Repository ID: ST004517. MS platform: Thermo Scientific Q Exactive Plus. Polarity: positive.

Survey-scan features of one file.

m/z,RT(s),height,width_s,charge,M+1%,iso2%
531.6379,677,7.0e5,4,3,102,-
584.6631,677,6.7e5,3,3,86,-
537.3134,677,6.7e5,4,3,82,-
656.9087,677,6.4e5,2,2,83,-
627.3829,677,6.2e5,4,-,-,-
566.5225,677,6.1e5,3,-,-,-
627.6342,677,6.0e5,3,-,-,-
586.0392,677,5.1e5,3,-,-,-
616.3648,678,2.3e6,3,3,78,-
518.2980,678,1.0e6,5,3,78,-
555.3085,678,9.4e5,5,2,47,-
538.1395,678,8.7e5,3,-,-,-
605.0147,678,7.1e5,4,3,75,-
538.3398,678,7.0e5,4,-,-,-
610.6902,678,7.0e5,4,3,111,-
638.6409,678,6.5e5,3,-,-,-
599.6736,678,5.3e5,4,-,-,-
638.3899,678,5.1e5,5,-,-,-
573.8603,678,4.9e5,3,-,-,-
557.6644,679,1.6e6,4,3,98,-
546.3133,679,9.1e5,4,3,70,-
608.3862,679,8.6e5,2,-,-,-
547.1447,679,8.1e5,3,-,-,-
537.9388,679,7.1e5,3,-,-,-
551.9890,679,6.9e5,4,-,-,-
456.3168,679,6.6e5,11,1,27,-
546.7441,679,6.4e5,3,-,-,-
348.2746,679,6.2e5,4,-,-,-
588.5356,679,5.7e5,3,-,-,-
649.6477,679,5.2e5,3,-,-,-
631.0408,679,2.3e6,3,3,86,-
532.9731,679,1.0e6,5,3,76,-
555.7503,679,8.8e5,3,-,-,-
560.9887,679,8.0e5,4,3,80,-
625.3651,679,7.6e5,3,3,88,-
619.6901,679,7.4e5,3,3,73,-
614.0148,679,6.3e5,3,3,101,-
622.8943,679,5.5e5,4,-,-,-
645.7162,680,1.9e6,4,3,89,-
547.6485,680,1.2e6,5,3,73,-
373.2738,680,1.1e6,3,-,-,-
566.6647,680,8.5e5,3,3,71,-
628.6899,680,7.0e5,2,3,73,-
640.0409,680,6.8e5,3,3,113,-
634.3654,680,5.6e5,3,3,92,-
555.6468,680,5.2e5,4,-,-,-
489.2676,680,4.8e5,10,2,46,-
562.3242,681,1.1e6,5,3,83,-
573.3615,681,8.8e5,5,-,-,-
403.1025,681,7.8e5,3,-,-,-
573.1603,681,7.3e5,3,-,-,-
575.6647,681,6.6e5,4,-,-,-
536.2976,681,5.7e5,3,3,79,-
581.6762,681,5.6e5,2,-,-,-
649.0413,681,5.1e5,3,3,81,-
660.3915,682,1.8e6,3,3,87,-
368.2646,682,1.3e6,7,1,17,-
582.1660,682,7.2e5,3,-,-,-
590.3395,682,6.5e5,3,-,-,-
654.7166,682,5.6e5,3,3,108,-
556.6496,682,4.7e5,4,-,-,-
675.0676,683,1.8e6,3,3,101,-
576.9998,683,1.2e6,6,3,81,-
590.9715,683,8.6e5,3,-,-,-
599.3356,683,7.9e5,8,2,62,-
599.7765,683,7.6e5,4,-,-,-
591.1715,683,6.3e5,3,-,-,-
669.3919,683,5.8e5,4,3,98,-
351.2380,683,5.5e5,9,-,-,-
571.3275,683,5.0e5,11,3,73,-
689.7429,683,1.4e6,4,3,103,-
591.6749,683,1.1e6,5,3,96,-
704.4183,684,1.3e6,4,3,103,-
665.0517,684,8.8e5,7,3,90,-
617.3888,684,6.5e5,2,-,-,-
417.2648,684,5.2e5,3,-,-,-
698.7428,684,4.8e5,4,3,77,-
606.3503,685,1.3e6,5,3,86,-
719.0937,685,1.0e6,4,3,98,-
607.3127,685,8.8e5,4,1,41,-
643.3599,685,8.2e5,4,2,49,-
679.7271,685,8.1e5,7,3,94,-
385.0915,685,5.4e5,4,-,-,-
533.2934,685,5.2e5,9,-,-,-
565.8420,686,1.7e6,6,2,69,-
566.0930,686,1.4e6,7,-,-,-
554.8357,686,1.3e6,6,2,77,-
621.0256,686,1.2e6,8,3,95,-
237.0759,686,1.1e6,4,-,-,-
499.8032,686,8.8e5,3,2,57,-
733.7692,686,8.4e5,4,3,87,-
500.0542,686,8.4e5,3,-,-,-
694.4021,686,6.7e5,6,3,129,-
550.8298,686,5.6e5,3,-,-,-
581.6593,686,5.5e5,3,3,82,-
555.5878,686,5.1e5,3,-,-,-
554.3476,686,5.0e5,5,-,-,-
542.3162,686,5.0e5,6,-,-,-
576.8485,687,1.5e6,6,2,75,-
522.0667,687,1.2e6,4,-,-,-
